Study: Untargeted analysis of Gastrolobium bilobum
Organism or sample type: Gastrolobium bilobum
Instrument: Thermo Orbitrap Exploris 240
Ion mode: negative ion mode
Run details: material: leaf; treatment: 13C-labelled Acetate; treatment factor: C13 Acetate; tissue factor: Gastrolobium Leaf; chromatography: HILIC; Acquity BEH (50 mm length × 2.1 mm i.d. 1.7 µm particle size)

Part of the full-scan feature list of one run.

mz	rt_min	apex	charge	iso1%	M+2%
221.9029	0.02	4.7e4	-	-	-
89.0244	0.02	2.5e5	-	-	-
231.9168	0.04	4.5e4	-	-	-
209.9190	0.04	4.4e4	-	-	-
203.0745	0.04	1.6e5	-	-	-
315.8334	0.05	6.9e4	-	-	-
50.5201	0.05	6.2e4	-	-	-
202.0983	0.05	5.3e4	-	-	-
231.9374	0.05	9.9e4	-	-	-
136.8917	0.05	5.5e4	-	-	-
355.1583	0.10	5.3e4	-	-	-
93.0079	0.11	4.3e5	-	-	-
412.1923	0.14	4.4e4	-	-	-
226.9785	0.14	1.0e5	-	-	-
197.8079	0.14	9.8e4	-	-	-
195.8108	0.14	7.1e4	-	-	-
298.9430	0.14	4.5e4	-	-	-
205.8397	0.15	1.8e5	-	-	-
207.8368	0.15	1.4e5	-	-	-
340.8361	0.15	7.0e4	-	-	-
209.8338	0.15	4.9e4	-	-	-
410.8648	0.15	4.4e4	-	-	-
386.8413	0.15	1.9e5	1	19	17
326.9034	0.15	1.4e5	-	-	-
101.9414	0.15	8.6e4	-	-	-
342.8774	0.15	8.2e4	-	-	-
264.9345	0.15	6.7e4	-	-	-
394.8910	0.15	5.0e4	-	-	-
129.9364	0.15	4.1e5	-	-	-
248.9603	0.15	1.7e5	-	-	-
349.8672	0.15	1.6e5	1	18	21
336.8588	0.15	1.3e5	-	-	-
174.9261	0.15	9.8e4	-	-	-
239.9031	0.15	9.1e4	-	-	-
593.1223	0.15	7.7e4	-	-	-
683.1720	0.15	7.4e4	-	-	-
281.9501	0.15	5.6e4	-	-	-
98.9490	0.15	5.6e4	-	-	-
257.9196	0.15	4.9e4	-	-	-
262.9760	0.15	4.8e4	-	-	-
543.4420	0.15	2.3e5	1	37	-
180.9730	0.15	1.8e5	-	-	-
586.3741	0.15	1.8e5	-	-	-
189.9316	0.15	1.8e5	-	-	-
223.9086	0.15	1.6e5	-	-	-
313.0786	0.15	1.5e5	-	-	-
102.9488	0.15	1.2e5	-	-	-
65.2653	0.15	7.0e4	-	-	-
58.6057	0.15	6.6e4	-	-	-
147.9470	0.15	6.2e4	-	-	-
147.9270	0.15	5.0e4	-	-	-
171.9317	0.15	4.9e4	-	-	-
383.8804	0.15	4.3e4	-	-	-
335.8910	0.16	2.7e5	-	-	-
239.0598	0.16	1.8e5	-	-	-
681.2963	0.16	1.7e5	1	43	-
165.0408	0.16	1.5e5	-	-	-
218.9634	0.16	1.3e5	-	-	-
177.9031	0.16	1.3e5	-	-	-
461.1158	0.16	1.2e5	1	46	-
172.9579	0.16	1.2e5	-	-	-
113.9889	0.16	1.2e5	-	-	-
331.9327	0.16	8.7e4	-	-	-
385.8734	0.16	8.5e4	-	-	-
601.3611	0.16	8.3e4	-	-	-
619.3717	0.16	7.6e4	-	-	-
367.9064	0.16	7.5e4	-	-	-
491.3741	0.16	7.0e4	-	-	-
220.1469	0.16	4.8e5	1	14	-
129.9758	0.16	4.0e5	-	-	-
339.2330	0.16	2.5e5	1	22	-
489.3951	0.16	2.0e5	1	39	-
98.9392	0.16	1.2e5	-	-	-
241.0492	0.16	1.1e5	-	-	-
553.2891	0.16	9.7e4	-	-	-
602.3678	0.16	8.3e4	-	-	-
146.9227	0.16	6.8e4	-	-	-
479.3745	0.16	4.7e4	-	-	-
145.9497	0.16	4.6e4	-	-	-
561.2933	0.16	4.4e4	-	-	-
273.8911	0.16	2.1e5	-	-	-
171.9469	0.16	2.0e5	-	-	-
547.3146	0.16	1.6e5	-	-	-
630.3864	0.16	1.1e5	-	-	-
195.9059	0.16	9.4e4	-	-	-
102.9319	0.16	6.8e4	-	-	-
236.9528	0.16	6.2e4	-	-	-
306.1097	0.16	5.8e4	-	-	-
391.8711	0.16	4.9e4	-	-	-
299.9192	0.16	4.3e5	1	14	-
148.0545	0.16	1.8e5	-	-	-
148.0501	0.16	1.3e5	-	-	-
142.9290	0.16	1.2e5	-	-	-
521.3552	0.16	1.0e5	-	-	-
188.9418	0.16	9.6e4	-	-	-
599.3814	0.16	9.0e4	-	-	-
219.9501	0.16	8.5e4	-	-	-
442.2960	0.16	8.3e4	-	-	-
191.0198	0.16	7.9e4	-	-	-
346.1452	0.16	7.1e4	-	-	-
353.2152	0.16	6.6e4	-	-	-
315.8932	0.16	6.3e4	-	-	-
363.2001	0.16	5.9e4	-	-	-
405.2646	0.16	5.9e4	-	-	-
290.1396	0.16	5.9e4	-	-	-
173.0456	0.16	4.6e4	-	-	-
264.1605	0.17	4.0e5	1	17	-
191.0561	0.17	3.3e5	-	-	-
412.1923	0.17	2.6e5	1	36	-
495.3694	0.17	2.2e5	1	47	-
277.9079	0.17	2.0e5	-	-	-
384.1652	0.17	1.7e5	-	-	-
369.2073	0.17	1.6e5	-	-	-
115.9207	0.17	1.5e5	-	-	-
564.3436	0.17	1.4e5	-	-	-
346.1773	0.17	1.3e5	-	-	-
285.1166	0.17	1.1e5	-	-	-
372.3039	0.17	1.1e5	-	-	-
63.0440	0.17	1.1e5	-	-	-
353.2010	0.17	9.9e4	-	-	-
432.3332	0.17	9.2e4	-	-	-
540.2720	0.17	8.0e4	-	-	-
88.0040	0.17	7.9e4	-	-	-
511.3280	0.17	7.5e4	-	-	-
417.2716	0.17	6.7e4	-	-	-
701.4274	0.17	5.2e4	-	-	-
395.1896	0.17	5.2e4	-	-	-
290.1974	0.17	4.4e4	-	-	-
72.9931	0.17	4.4e4	-	-	-
382.3328	0.17	4.6e5	-	-	-
80.9748	0.17	3.1e5	-	-	-
580.3392	0.17	2.8e5	1	34	-
395.2441	0.17	2.4e5	1	24	-
195.1390	0.17	2.0e5	-	-	-
117.0193	0.17	2.0e5	-	-	-
530.0855	0.17	1.8e5	-	-	-
63.9926	0.17	1.5e5	-	-	-
221.1548	0.17	1.5e5	-	-	-
338.1611	0.17	1.5e5	-	-	-
393.1965	0.17	1.4e5	-	-	-
283.2644	0.17	1.4e5	-	-	-
399.3230	0.17	1.4e5	-	-	-
346.1201	0.17	1.4e5	-	-	-
477.2540	0.17	1.3e5	-	-	-
340.1667	0.17	1.2e5	-	-	-
329.1185	0.17	1.1e5	-	-	-
305.2156	0.17	1.1e5	-	-	-
165.0191	0.17	1.1e5	-	-	-
556.4586	0.17	1.1e5	-	-	-
437.2561	0.17	9.2e4	-	-	-
263.1653	0.17	8.8e4	-	-	-
62.9854	0.17	8.4e4	-	-	-
211.1340	0.17	8.0e4	-	-	-
501.2966	0.17	7.7e4	-	-	-
328.0761	0.17	7.5e4	-	-	-
360.1356	0.17	7.3e4	-	-	-
325.2748	0.17	6.6e4	-	-	-
270.2074	0.17	5.3e4	-	-	-
145.9418	0.17	5.0e4	-	-	-
401.1575	0.17	4.7e4	-	-	-
115.0037	0.17	4.4e4	-	-	-
311.1687	0.17	5.0e5	1	23	-
403.3067	0.17	4.2e5	1	12	-
325.1842	0.17	3.7e5	1	24	-
297.1530	0.17	2.9e5	1	18	-
534.9894	0.17	2.6e5	-	-	-
440.2233	0.17	2.2e5	-	-	-
528.0877	0.17	1.9e5	-	-	-
596.3342	0.17	1.9e5	1	37	-
379.1950	0.17	1.8e5	-	-	-
216.0877	0.17	1.7e5	-	-	-
294.1346	0.17	1.7e5	-	-	-
291.2001	0.17	1.4e5	-	-	-
60.7801	0.17	1.4e5	-	-	-
265.1478	0.17	1.4e5	-	-	-
339.1999	0.17	1.4e5	-	-	-
80.9168	0.17	1.3e5	-	-	-
503.0667	0.17	1.3e5	-	-	-
171.0663	0.17	1.1e5	-	-	-
194.0822	0.17	1.0e5	-	-	-
501.0687	0.17	1.0e5	-	-	-
78.9188	0.17	1.0e5	-	-	-
332.1043	0.17	1.0e5	-	-	-
117.9287	0.17	9.4e4	-	-	-
317.1396	0.17	9.0e4	-	-	-
417.1313	0.17	8.9e4	-	-	-
362.8753	0.17	8.0e4	-	-	-
307.1664	0.17	8.0e4	-	-	-
540.9828	0.17	7.9e4	-	-	-
329.1781	0.17	7.4e4	-	-	-
301.1232	0.17	6.7e4	-	-	-
187.0977	0.17	6.4e4	-	-	-
145.9309	0.17	5.9e4	-	-	-
278.1396	0.17	5.6e4	-	-	-
148.9188	0.17	5.5e4	-	-	-
451.2713	0.17	5.4e4	-	-	-
277.1445	0.17	4.3e5	1	12	-
297.2435	0.17	3.3e5	1	16	-
410.2911	0.17	2.9e5	-	-	-
393.2778	0.17	2.8e5	1	23	34
377.1969	0.17	2.3e5	-	-	-
564.0058	0.17	2.1e5	-	-	-
277.1843	0.17	2.1e5	-	-	-
285.9086	0.17	1.8e5	-	-	-
537.2941	0.17	1.7e5	-	-	-
355.1582	0.17	1.7e5	-	-	-
683.2619	0.17	1.6e5	-	-	-
685.2598	0.17	1.6e5	-	-	-
82.9719	0.17	1.5e5	-	-	-
400.2625	0.17	1.4e5	-	-	-
562.0080	0.17	1.3e5	-	-	-
386.2833	0.17	9.7e4	-	-	-
396.3122	0.17	9.1e4	-	-	-
364.2858	0.17	8.4e4	-	-	-
341.2333	0.17	8.3e4	-	-	-
606.3399	0.17	8.3e4	-	-	-
419.2034	0.17	8.2e4	-	-	-
397.2053	0.17	7.8e4	-	-	-
380.2807	0.17	7.0e4	-	-	-
295.2279	0.17	7.0e4	-	-	-
317.2122	0.17	6.8e4	-	-	-
177.0918	0.17	6.7e4	-	-	-
455.3377	0.17	5.6e4	-	-	-
157.9313	0.17	5.2e4	-	-	-
409.2232	0.17	5.1e4	-	-	-
325.1465	0.17	4.9e4	-	-	-
251.0958	0.17	4.9e4	-	-	-
175.9419	0.17	4.5e4	-	-	-
397.3073	0.18	3.3e5	1	30	-
443.3132	0.18	3.3e5	1	28	-
398.3276	0.18	2.8e5	-	-	-
395.2916	0.18	2.7e5	-	-	-
499.3642	0.18	2.4e5	1	40	-
355.1765	0.18	2.0e5	-	-	-
298.1199	0.18	1.9e5	-	-	-
433.2840	0.18	1.8e5	-	-	-
280.1190	0.18	1.7e5	-	-	-
566.0040	0.18	1.5e5	-	-	-
686.2639	0.18	1.2e5	-	-	-
227.0596	0.18	7.7e4	-	-	-
271.0824	0.18	6.2e4	-	-	-
177.0958	0.18	5.3e4	-	-	-
114.9340	0.18	4.7e4	-	-	-
460.3030	0.18	3.7e5	-	-	-
325.1659	0.18	3.0e5	1	17	20
427.2816	0.18	3.0e5	1	24	-
211.0976	0.18	2.3e5	-	-	-
413.3025	0.18	1.9e5	1	40	-
280.1554	0.18	1.7e5	-	-	-
458.2875	0.18	1.2e5	-	-	-
432.2714	0.18	1.1e5	-	-	-
471.3325	0.18	1.0e5	-	-	-
152.0353	0.18	1.0e5	-	-	-
435.2811	0.18	9.5e4	-	-	-
361.1155	0.18	9.2e4	-	-	-
308.1504	0.18	8.3e4	-	-	-
301.1113	0.18	8.2e4	-	-	-
317.1758	0.18	7.7e4	-	-	-
158.9755	0.18	7.6e4	-	-	-
199.0069	0.18	7.5e4	-	-	-
341.1969	0.18	7.2e4	-	-	-
273.0981	0.18	6.1e4	-	-	-
366.3015	0.18	5.4e4	-	-	-
261.0979	0.18	4.9e4	-	-	-
359.1714	0.18	4.7e4	-	-	-
275.1655	0.18	4.4e4	-	-	-
418.2732	0.18	4.2e5	1	39	28
384.2148	0.18	3.0e5	1	25	-
420.2891	0.18	2.3e5	-	-	-
485.3486	0.18	2.1e5	-	-	-
376.2626	0.18	1.1e5	-	-	-
439.3066	0.18	1.1e5	-	-	-
230.0282	0.18	1.0e5	-	-	-
185.9474	0.18	7.5e4	-	-	-
297.2072	0.18	7.4e4	-	-	-
231.9166	0.18	6.7e4	-	-	-
446.2220	0.18	6.6e4	-	-	-
203.9367	0.18	6.5e4	-	-	-
323.2230	0.18	6.3e4	-	-	-
295.1914	0.18	6.2e4	-	-	-
168.0303	0.18	5.5e4	-	-	-
399.1842	0.18	5.4e4	-	-	-
371.2803	0.18	5.1e4	-	-	-
129.0194	0.18	5.1e4	-	-	-
387.2519	0.18	5.0e4	-	-	-
251.1290	0.18	4.7e4	-	-	-
400.2093	0.18	4.5e4	-	-	-
311.2228	0.18	4.4e5	1	17	-
138.0197	0.18	4.1e5	-	-	-
293.1509	0.18	2.8e5	1	18	-
403.2812	0.18	2.1e5	-	-	-
220.0978	0.18	1.9e5	-	-	-
353.1610	0.18	1.4e5	-	-	-
341.1608	0.18	1.3e5	-	-	-
165.0305	0.18	1.2e5	-	-	-
455.2638	0.18	9.2e4	-	-	-
469.3175	0.18	8.5e4	-	-	-
371.1534	0.18	8.5e4	-	-	-
249.9423	0.18	6.9e4	-	-	-
323.1501	0.18	6.1e4	-	-	-
103.0037	0.18	4.6e4	-	-	-
429.2968	0.18	5.1e5	1	31	-
501.2689	0.18	5.0e5	1	25	-
311.1502	0.18	4.1e5	1	21	-
421.1415	0.18	3.6e5	1	22	22
295.1552	0.18	3.5e5	-	-	-
425.3273	0.18	2.9e5	1	29	-
453.3586	0.18	2.3e5	1	37	-
383.3168	0.18	2.0e5	-	-	-
325.2022	0.18	1.8e5	-	-	-
281.1395	0.18	1.8e5	-	-	-
518.2591	0.18	1.6e5	-	-	-
309.2074	0.18	1.4e5	-	-	-
165.9791	0.18	1.1e5	-	-	-
238.0721	0.18	1.1e5	-	-	-
444.2967	0.18	1.0e5	-	-	-
457.3172	0.18	9.4e4	-	-	-
491.2403	0.18	8.2e4	-	-	-
426.2869	0.18	7.9e4	-	-	-
311.1865	0.18	7.4e4	-	-	-
255.2339	0.18	7.3e4	-	-	-
357.1550	0.18	7.0e4	-	-	-
251.1653	0.18	6.7e4	-	-	-
371.3170	0.18	6.1e4	-	-	-
355.2857	0.18	6.0e4	-	-	-
290.1973	0.18	5.7e4	-	-	-
399.2757	0.18	5.5e4	-	-	-
270.1352	0.18	4.5e4	-	-	-
240.1606	0.19	5.0e5	1	15	-
271.2279	0.19	2.9e5	-	-	-
403.2080	0.19	2.4e5	-	-	-
241.1445	0.19	1.8e5	-	-	-
283.1915	0.19	1.8e5	-	-	-
377.2295	0.19	1.7e5	-	-	-
233.9365	0.19	1.6e5	-	-	-
419.3012	0.19	1.5e5	-	-	-
394.2194	0.19	1.5e5	-	-	-
376.1876	0.19	1.4e5	-	-	-
399.3234	0.19	1.3e5	-	-	-
269.1759	0.19	1.1e5	-	-	-
335.2235	0.19	1.1e5	-	-	-
321.1398	0.19	1.1e5	-	-	-
281.1758	0.19	1.0e5	-	-	-
313.1656	0.19	1.0e5	-	-	-
409.2728	0.19	8.9e4	-	-	-
442.2815	0.19	8.8e4	-	-	-
405.2046	0.19	8.8e4	-	-	-
371.2441	0.19	8.3e4	-	-	-
307.1553	0.19	8.0e4	-	-	-
401.2297	0.19	7.8e4	-	-	-
297.1707	0.19	7.4e4	-	-	-
487.2487	0.19	6.5e4	-	-	-
225.1496	0.19	6.0e4	-	-	-
336.8588	0.19	5.7e4	-	-	-
327.1453	0.19	5.3e4	-	-	-
325.2388	0.19	4.9e4	-	-	-
155.0714	0.19	4.5e4	-	-	-
416.3383	0.19	5.0e5	1	26	-
309.1709	0.19	4.0e5	1	17	-
432.3331	0.19	3.7e5	-	-	-
313.2386	0.19	2.7e5	1	27	-
418.2198	0.19	2.5e5	-	-	-
455.3748	0.19	1.8e5	-	-	-
121.0295	0.19	1.6e5	-	-	-
327.1813	0.19	1.4e5	-	-	-
255.1603	0.19	1.3e5	-	-	-
499.1716	0.19	1.2e5	-	-	-
259.1188	0.19	1.0e5	-	-	-
401.2662	0.19	9.9e4	-	-	-
319.2283	0.19	9.7e4	-	-	-
327.2541	0.19	9.0e4	-	-	-
267.1602	0.19	8.9e4	-	-	-
357.2286	0.19	8.9e4	-	-	-
364.1189	0.19	8.8e4	-	-	-
241.1562	0.19	8.5e4	-	-	-
283.1553	0.19	8.1e4	-	-	-
443.2768	0.19	7.4e4	-	-	-
605.3564	0.19	6.7e4	-	-	-
333.2074	0.19	6.6e4	-	-	-
325.1293	0.19	6.6e4	-	-	-
169.0507	0.19	6.5e4	-	-	-
186.9342	0.19	6.3e4	-	-	-
206.0823	0.19	6.1e4	-	-	-
391.2004	0.19	4.6e4	-	-	-
433.3281	0.19	5.2e5	1	25	-
299.1501	0.19	4.4e5	1	19	-
446.3124	0.19	4.3e5	-	-	-
274.1772	0.19	4.3e5	1	12	-
476.2977	0.19	4.1e5	1	28	-
209.1547	0.19	3.8e5	-	-	-
449.3237	0.19	3.3e5	-	-	-
200.1042	0.19	2.4e5	-	-	-
310.1541	0.19	2.1e5	-	-	-
406.3095	0.19	1.5e5	-	-	-
449.2790	0.19	1.4e5	-	-	-
422.3044	0.19	1.3e5	-	-	-
316.1401	0.19	1.2e5	-	-	-
447.1660	0.19	8.4e4	-	-	-
434.2148	0.19	7.5e4	-	-	-
176.0353	0.19	7.3e4	-	-	-
